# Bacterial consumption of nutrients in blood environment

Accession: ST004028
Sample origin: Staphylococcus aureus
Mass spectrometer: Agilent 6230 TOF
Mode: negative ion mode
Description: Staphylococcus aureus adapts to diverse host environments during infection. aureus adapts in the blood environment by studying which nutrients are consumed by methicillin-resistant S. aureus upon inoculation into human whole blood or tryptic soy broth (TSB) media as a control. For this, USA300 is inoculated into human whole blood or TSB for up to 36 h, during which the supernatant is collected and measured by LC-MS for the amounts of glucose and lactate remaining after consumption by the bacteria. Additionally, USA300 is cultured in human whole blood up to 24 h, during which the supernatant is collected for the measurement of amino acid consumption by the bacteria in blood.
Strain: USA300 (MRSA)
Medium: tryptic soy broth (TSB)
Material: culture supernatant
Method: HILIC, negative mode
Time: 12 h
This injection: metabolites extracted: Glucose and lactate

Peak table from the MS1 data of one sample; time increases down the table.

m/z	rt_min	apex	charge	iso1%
265.054	3.64	3.8e4	-	-
153.867	3.64	3.4e4	-	-
343.129	3.64	2.9e4	-	-
823.554	3.64	2.2e4	1	49
419.137	3.64	1.7e4	-	-
328.187	3.64	1.4e4	-	-
391.187	3.64	8.7e3	-	-
344.175	3.64	8.7e3	-	-
138.889	3.64	8.4e3	-	-
363.116	3.64	7.3e3	-	-
430.232	3.64	6.7e3	-	-
443.181	3.64	6.0e3	-	-
430.162	3.64	6.0e3	-	-
423.170	3.64	5.6e3	-	-
436.220	3.64	5.2e3	-	-
406.119	3.65	1.8e4	-	-
382.109	3.65	1.5e4	-	-
141.923	3.65	1.3e4	-	-
331.143	3.65	9.3e3	-	-
1037.992	3.65	6.9e3	-	-
273.140	3.67	1.5e4	-	-
339.126	3.67	1.1e4	-	-
269.129	3.67	7.7e3	-	-
156.924	3.67	6.9e3	-	-
473.238	3.67	6.7e3	-	-
297.140	3.67	5.9e3	-	-
475.229	3.67	5.7e3	-	-
368.120	3.67	5.3e3	-	-
626.264	3.67	5.3e3	-	-
309.089	3.69	3.8e4	1	21
470.195	3.69	1.3e4	-	-
212.888	3.69	5.3e3	-	-
239.981	3.70	4.0e4	-	-
455.246	3.70	1.9e4	1	32
346.103	3.70	5.4e3	-	-
612.263	3.72	4.0e4	1	39
343.134	3.72	2.5e4	-	-
741.187	3.72	1.2e4	1	31
357.112	3.72	9.7e3	-	-
888.271	3.72	5.3e3	-	-
